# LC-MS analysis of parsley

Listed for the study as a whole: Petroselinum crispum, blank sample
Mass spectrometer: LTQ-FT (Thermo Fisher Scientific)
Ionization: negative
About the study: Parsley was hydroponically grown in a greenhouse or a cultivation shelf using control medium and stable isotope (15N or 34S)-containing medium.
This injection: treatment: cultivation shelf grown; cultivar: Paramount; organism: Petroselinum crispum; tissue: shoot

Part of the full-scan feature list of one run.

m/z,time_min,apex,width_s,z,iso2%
465.139,34.07,2.1e4,26,-,-
731.205,34.12,1.4e5,14,-,-
825.304,34.12,5.6e4,25,-,-
523.170,34.12,5.0e4,22,-,-
517.719,34.12,4.8e4,45,-,-
748.647,34.12,3.0e4,38,-,-
769.276,34.18,7.1e4,26,1,-
435.186,34.18,4.7e4,39,-,-
863.288,34.18,4.1e4,19,-,-
614.748,34.18,3.9e4,49,-,-
437.204,34.18,3.7e4,24,-,-
516.974,34.18,3.5e4,38,-,-
907.307,34.18,3.5e4,39,-,-
962.252,34.18,3.2e4,41,-,-
959.686,34.18,3.1e4,62,-,-
513.213,34.18,1.9e4,23,-,-
851.376,34.24,5.5e4,23,-,-
562.076,34.24,4.4e4,45,-,-
735.311,34.24,4.1e4,20,-,-
395.193,34.24,4.0e4,42,-,-
561.193,34.24,3.6e4,30,-,-
560.324,34.24,2.9e4,45,-,-
368.511,34.24,2.3e4,42,-,-
615.795,34.24,2.1e4,49,-,-
483.080,34.24,1.2e4,41,-,-
413.073,34.24,1.1e4,26,-,-
403.138,34.28,1.5e5,26,1,38
849.360,34.28,1.2e5,19,-,-
871.343,34.28,1.1e5,23,1,27
565.250,34.28,1.1e5,16,-,-
235.119,34.28,9.5e4,19,-,-
606.238,34.28,8.8e4,23,-,-
570.241,34.28,6.2e4,19,-,-
515.232,34.28,5.7e4,23,-,-
801.339,34.28,4.1e4,30,-,-
455.177,34.28,3.9e4,38,-,-
677.029,34.28,3.3e4,45,-,-
771.304,34.28,3.0e4,19,-,-
518.840,34.28,3.0e4,35,-,-
967.438,34.28,2.9e4,72,-,-
483.727,34.28,2.7e4,45,-,-
443.175,34.28,2.2e4,16,-,-
697.255,34.34,6.9e4,12,-,-
745.316,34.34,4.7e4,26,-,-
749.310,34.34,3.8e4,12,-,-
788.238,34.34,3.5e4,27,-,-
485.188,34.34,3.2e4,26,-,-
457.192,34.34,2.7e4,23,-,-
1125.887,34.34,2.1e4,26,-,-
413.260,34.34,1.2e4,19,-,-
731.259,34.39,8.1e4,16,1,-
463.145,34.39,8.1e4,20,-,-
497.127,34.39,6.0e4,34,-,-
507.172,34.39,5.3e4,23,-,-
447.187,34.39,4.0e4,19,-,-
417.139,34.45,1.2e5,17,-,-
663.212,34.45,7.6e4,38,1,-
503.174,34.45,6.9e4,17,-,-
391.124,34.45,4.0e4,14,-,-
543.228,34.45,2.1e4,14,-,-
329.088,34.50,5.0e4,20,-,-
307.103,34.50,3.5e4,26,-,-
238.072,34.50,2.3e4,21,-,-
309.119,34.50,1.8e4,29,-,-
655.277,34.50,1.6e4,20,-,-
539.234,34.57,1.6e5,17,-,-
527.234,34.57,1.1e5,20,-,-
793.313,34.57,6.1e4,14,-,-
535.204,34.57,3.5e4,14,-,-
433.171,34.57,1.5e4,14,-,-
417.177,34.57,1.3e4,29,-,-
725.211,34.62,6.3e4,17,1,-
433.098,34.62,3.8e4,25,-,-
453.161,34.62,3.4e4,13,-,-
497.157,34.62,3.3e4,21,-,-
307.139,34.62,3.2e4,19,-,-
435.151,34.62,1.5e4,16,-,-
419.156,34.62,9.8e3,15,-,-
691.302,34.68,7.3e4,19,1,-
345.082,34.68,7.0e4,31,-,-
671.313,34.68,5.6e4,15,-,-
483.208,34.68,4.0e4,23,-,-
263.113,34.68,3.6e4,29,-,-
645.244,34.68,3.3e4,27,-,-
377.145,34.68,2.8e4,80,-,-
529.247,34.68,2.3e4,31,-,-
677.223,34.68,2.1e4,24,-,-
375.129,34.68,2.0e4,16,-,-
581.245,34.68,1.8e4,15,-,-
980.297,34.68,1.8e4,18,-,-
673.317,34.68,1.3e4,24,-,-
405.049,34.73,5.9e4,15,-,-
469.159,34.73,5.7e4,22,-,-
641.167,34.73,4.3e4,27,-,-
341.088,34.73,3.7e4,18,-,-
362.073,34.73,3.2e4,35,-,-
423.151,34.73,2.1e4,22,-,-
585.183,34.77,1.5e5,18,1,-
631.242,34.77,1.2e5,15,1,-
609.241,34.77,1.2e5,15,1,-
285.098,34.77,1.0e5,24,1,-
331.103,34.77,8.8e4,21,-,-
509.222,34.77,5.8e4,9,-,-
593.208,34.77,3.4e4,31,-,-
377.182,34.77,2.5e4,21,-,-
701.286,34.77,2.2e4,15,-,-
417.172,34.77,1.2e4,40,-,-
639.157,34.83,3.6e4,21,1,-
339.072,34.83,3.2e4,28,-,-
1125.892,34.83,1.5e4,38,-,-
733.253,34.88,2.7e4,27,-,-
425.205,34.88,2.5e4,22,-,-
757.314,34.88,2.1e4,17,-,-
457.158,34.88,1.9e4,27,-,-
537.178,34.88,1.4e4,24,-,-
346.085,34.88,1.0e4,27,-,-
471.208,34.93,1.0e5,22,1,-
761.301,34.93,5.3e4,11,-,-
855.275,34.93,4.1e4,20,-,-
643.178,34.93,2.7e4,12,-,-
959.698,34.93,1.6e4,31,-,-
254.097,34.93,1.2e4,21,-,-
737.249,34.97,5.8e4,16,1,-
541.212,34.97,4.0e4,25,-,-
735.273,34.97,3.9e4,12,-,-
841.294,34.97,3.7e4,11,-,-
759.327,34.97,3.2e4,11,-,-
389.146,34.97,1.5e4,39,-,-
437.166,35.02,1.6e5,24,1,-
609.147,35.02,1.5e5,21,1,-
615.249,35.02,2.8e4,14,-,-
725.247,35.02,2.4e4,15,-,-
565.252,35.02,1.9e4,19,-,-
269.088,35.02,1.6e4,145,-,-
481.192,35.08,1.2e5,22,1,-
665.227,35.08,7.5e4,34,-,-
569.208,35.08,6.9e4,25,1,-
343.103,35.08,4.4e4,28,-,-
395.189,35.08,2.9e4,32,-,-
611.214,35.08,2.5e4,21,-,-
407.155,35.08,1.4e4,40,-,-
561.146,35.16,1.6e5,17,1,-
843.276,35.16,6.4e4,15,-,-
901.318,35.16,4.0e4,17,-,-
519.135,35.16,3.9e4,28,-,-
473.129,35.16,3.7e4,30,-,-
513.218,35.16,1.7e4,15,-,-
553.210,35.16,1.0e4,19,-,-
539.198,35.23,9.7e4,26,1,-
518.126,35.23,5.5e4,21,-,-
449.167,35.23,1.8e4,36,-,-
526.218,35.23,1.2e4,29,-,-
563.161,35.30,1.3e5,28,1,-
477.162,35.30,8.1e4,26,-,-
387.130,35.30,6.5e4,26,-,-
427.183,35.30,5.2e4,26,-,-
871.349,35.30,4.4e4,30,-,-
577.215,35.30,2.6e4,17,-,-
521.154,35.30,1.8e4,29,-,-
450.126,35.30,1.8e4,26,-,-
511.145,35.36,1.1e5,35,1,-
409.171,35.36,6.1e4,17,-,-
495.174,35.36,3.4e4,35,-,-
365.142,35.36,2.9e4,21,-,-
189.077,35.36,2.4e4,29,-,-
419.157,35.36,1.6e4,42,-,-
277.123,35.36,1.3e4,24,-,-
285.061,35.44,9.5e4,34,-,-
455.097,35.44,8.2e4,23,-,-
659.278,35.44,7.7e4,23,1,-
319.132,35.44,3.0e4,24,-,-
563.236,35.44,2.9e4,32,-,-
499.203,35.44,2.6e4,19,-,-
655.152,35.44,2.6e4,16,-,-
733.318,35.44,2.5e4,15,-,-
339.166,35.44,1.6e4,44,-,-
485.188,35.51,1.0e5,19,-,-
805.332,35.51,8.1e4,15,-,-
587.256,35.51,7.2e4,23,-,-
749.305,35.51,4.6e4,15,-,-
438.134,35.51,4.2e4,23,-,-
431.155,35.51,4.1e4,42,-,-
377.181,35.51,3.1e4,22,-,-
348.130,35.51,2.6e4,15,-,-
439.182,35.51,2.4e4,19,-,-
339.130,35.51,2.3e4,23,-,-
437.202,35.51,2.0e4,23,-,-
565.177,35.51,2.0e4,55,-,-
449.201,35.51,1.8e4,26,-,-
356.119,35.51,1.8e4,19,-,-
583.202,35.51,1.6e4,51,-,-
887.345,35.51,1.5e4,31,-,-
421.171,35.51,1.0e4,42,-,-
835.345,35.56,1.7e5,14,1,-
442.157,35.56,7.9e4,18,-,-
777.336,35.56,4.6e4,26,-,-
369.082,35.56,3.9e4,26,-,-
497.188,35.56,3.7e4,30,-,-
811.332,35.56,2.9e4,18,-,-
509.125,35.56,2.5e4,18,-,-
389.146,35.56,9.8e3,26,-,-
461.166,35.62,1.5e5,26,1,-
761.307,35.62,1.3e5,13,1,-
711.141,35.62,5.9e4,21,1,-
513.186,35.62,3.8e4,21,-,-
415.140,35.62,3.2e4,14,-,-
799.326,35.62,2.5e4,22,-,-
886.368,35.62,1.6e4,13,-,-
387.166,35.62,1.3e4,30,-,-
457.192,35.68,1.5e5,17,1,-
523.203,35.68,1.3e5,26,1,-
337.150,35.68,4.6e4,19,-,-
383.156,35.68,3.5e4,26,-,-
433.171,35.68,3.5e4,26,-,-
411.188,35.68,3.2e4,17,-,-
394.180,35.68,1.7e4,21,-,-
526.222,35.68,1.1e4,17,-,-
515.234,35.73,1.2e5,22,1,-
475.146,35.73,4.8e4,26,-,-
381.141,35.73,3.1e4,21,-,-
451.218,35.73,2.3e4,18,-,-
361.149,35.73,2.0e4,21,-,-
611.167,35.73,1.7e4,21,-,-
472.176,35.73,1.6e4,18,-,-
865.364,35.79,5.9e4,26,-,-
521.187,35.79,3.8e4,31,-,-
487.146,35.79,2.4e4,46,-,-
341.087,35.79,2.1e4,20,-,-
353.145,35.86,1.4e5,20,-,-
795.332,35.86,5.6e4,20,-,-
737.288,35.86,2.8e4,20,-,-
547.132,35.86,2.6e4,17,-,-
561.205,35.86,2.5e4,54,-,-
825.301,35.94,2.6e4,17,-,-
610.572,35.94,1.8e4,103,-,-
944.411,36.01,7.1e4,20,-,-
831.301,36.01,5.1e4,29,-,-
388.088,36.01,4.7e4,33,-,-
343.053,36.01,3.4e4,28,-,-
321.119,36.01,3.3e4,16,-,-
832.293,36.01,3.2e4,16,-,-
407.102,36.01,2.9e4,28,-,-
757.260,36.01,2.8e4,41,-,-
361.069,36.01,2.5e4,29,-,-
546.203,36.01,2.3e4,29,-,-
481.137,36.01,2.2e4,54,-,-
833.309,36.07,1.3e5,20,1,-
909.381,36.07,1.3e5,20,1,-
805.331,36.07,9.6e4,25,-,-
671.253,36.07,7.7e4,29,1,-
759.272,36.07,4.3e4,29,-,-
327.098,36.07,3.4e4,21,-,-
837.299,36.07,3.2e4,36,-,-
675.218,36.07,3.0e4,20,-,-
989.408,36.07,2.7e4,29,-,-
829.374,36.07,2.6e4,33,-,-
677.025,36.07,2.6e4,109,-,-
560.327,36.07,2.4e4,51,-,-
479.854,36.07,1.9e4,47,-,-
518.840,36.07,1.8e4,21,-,-
483.139,36.07,1.6e4,32,-,-
519.214,36.14,3.9e4,71,-,-
747.096,36.14,3.2e4,51,-,-
689.150,36.14,3.1e4,15,-,-
813.311,36.14,2.9e4,15,-,-
277.130,36.14,2.3e4,29,-,-
483.274,36.14,1.7e4,32,-,-
769.259,36.20,1.5e5,24,1,-
655.151,36.20,1.3e5,20,1,-
563.234,36.20,5.4e4,28,-,-
748.651,36.20,2.7e4,32,-,-
1124.127,36.20,2.4e4,76,-,-
823.247,36.27,1.1e5,16,-,-
777.341,36.27,1.1e5,20,1,-
453.161,36.27,1.1e5,26,1,-
927.373,36.27,1.1e5,24,1,-
293.124,36.27,1.0e5,24,1,-
489.161,36.27,6.1e4,24,-,-
617.229,36.27,4.9e4,40,-,-
929.354,36.27,3.7e4,20,-,-
443.155,36.27,3.2e4,20,-,-
449.168,36.27,2.7e4,28,-,-
563.837,36.27,2.2e4,54,-,-
480.494,36.27,1.6e4,29,-,-
382.115,36.34,2.1e4,20,-,-
816.206,36.41,3.1e4,14,-,-
472.176,36.41,2.6e4,26,-,-
451.218,36.41,2.2e4,14,-,-
445.169,36.41,1.7e4,27,-,-
417.175,36.47,1.5e4,36,-,-
983.354,36.52,8.4e4,20,1,-
361.150,36.52,4.9e4,24,-,-
607.263,36.52,3.4e4,31,-,-
1123.375,36.52,3.4e4,24,-,-
494.153,36.52,2.4e4,23,-,-
397.208,36.58,1.0e5,16,-,-
1125.341,36.58,8.1e4,13,1,-
1137.341,36.58,7.9e4,13,-,-
539.234,36.58,7.5e4,20,-,-
605.169,36.58,4.6e4,24,-,-
917.341,36.58,3.7e4,24,-,-
474.147,36.58,3.2e4,20,-,-
865.338,36.58,3.0e4,13,-,-
695.214,36.58,2.6e4,27,-,-
750.207,36.58,2.4e4,16,-,-
559.238,36.58,2.0e4,20,-,-
495.206,36.58,1.6e4,26,-,-
563.161,36.63,1.4e5,23,1,19
525.219,36.63,1.2e5,16,1,-
1071.315,36.63,9.2e4,13,1,-
433.172,36.63,8.7e4,23,1,-
1279.316,36.63,8.3e4,13,-,-
533.150,36.63,6.8e4,32,1,-
1147.370,36.63,6.2e4,16,-,-
517.152,36.63,5.2e4,27,-,-
759.308,36.63,4.2e4,16,-,-
702.151,36.63,4.0e4,13,-,-
773.175,36.63,2.8e4,16,-,-
267.109,36.63,1.3e4,59,-,-
857.194,36.68,4.7e4,17,-,-
527.234,36.68,4.7e4,23,-,-
547.165,36.68,2.9e4,31,-,-
365.145,36.68,1.7e4,42,-,-
1233.313,36.74,7.4e4,10,-,-
543.193,36.74,5.2e4,13,-,-
387.166,36.74,4.8e4,35,-,-
541.213,36.74,3.8e4,26,-,-
963.334,36.74,3.7e4,17,-,-
863.313,36.74,3.0e4,27,-,-
561.196,36.74,2.9e4,81,-,-
207.051,36.74,2.9e4,370,-,-
389.183,36.74,1.2e4,23,-,-
893.367,36.80,9.8e4,20,1,27
351.166,36.80,9.3e4,22,1,-
771.197,36.80,8.3e4,18,1,-
707.182,36.80,6.9e4,26,1,-
377.181,36.80,6.4e4,22,-,-
885.264,36.80,5.2e4,18,1,-
731.258,36.80,4.4e4,21,-,-
733.255,36.80,3.9e4,18,-,-
191.056,36.80,2.3e4,26,-,-
603.192,36.86,1.4e5,22,1,-
947.245,36.86,1.1e5,19,1,-
1187.309,36.86,9.9e4,15,-,-
1055.360,36.86,6.7e4,19,-,-
571.221,36.86,3.6e4,15,-,-
841.379,36.86,3.6e4,19,-,-
727.173,36.86,3.3e4,18,-,-
964.837,36.86,3.0e4,19,-,-
477.162,36.86,2.9e4,49,-,-
609.277,36.86,1.6e4,43,-,-
489.193,36.86,1.4e4,22,-,-
399.093,36.93,1.4e5,29,1,-
497.222,36.93,1.2e5,19,-,-
609.200,36.93,4.5e4,22,-,-
765.280,36.93,3.0e4,16,-,-
959.431,36.93,2.3e4,22,-,-
1125.883,36.93,1.4e4,25,-,-
529.155,36.99,4.7e4,26,-,-
524.198,36.99,4.6e4,36,-,-
637.270,36.99,4.2e4,26,1,-
411.187,36.99,3.7e4,19,-,-
333.119,36.99,2.4e4,23,-,-
815.296,37.05,1.6e5,30,1,-
779.237,37.05,6.8e4,15,-,-
437.203,37.05,3.1e4,35,-,-
969.423,37.05,3.0e4,33,-,-
945.409,37.05,2.8e4,19,-,-
577.214,37.11,5.9e4,14,-,-
873.303,37.11,5.3e4,17,-,-
587.125,37.11,5.0e4,14,-,-
807.290,37.11,4.1e4,14,-,-
405.049,37.11,3.4e4,18,-,-
436.190,37.11,1.8e4,21,-,-
885.359,37.18,8.2e4,17,-,-
579.230,37.18,6.1e4,17,-,-
735.267,37.18,5.0e4,19,-,-
519.168,37.18,4.7e4,27,-,-
839.360,37.18,3.6e4,13,-,-
515.142,37.18,2.6e4,49,-,-
433.207,37.23,8.9e4,27,-,-
835.322,37.23,7.0e4,20,-,-
964.844,37.23,5.1e4,19,-,-
402.087,37.23,4.7e4,27,-,-
614.744,37.23,4.3e4,116,-,-
731.257,37.23,3.8e4,21,-,-
563.839,37.23,2.8e4,56,-,-
937.357,37.23,2.1e4,19,-,-
757.255,37.28,1.6e5,23,1,13
437.121,37.28,9.7e4,26,-,-
269.103,37.28,8.4e4,19,-,-
804.230,37.28,8.1e4,17,-,-
967.420,37.28,7.5e4,26,-,-
907.340,37.28,7.4e4,23,1,-
489.160,37.28,4.8e4,16,-,-
517.720,37.28,4.7e4,149,-,-
531.110,37.28,4.3e4,23,-,-
516.976,37.28,4.1e4,96,-,-
856.221,37.28,3.8e4,13,-,-
731.265,37.28,3.8e4,19,-,-
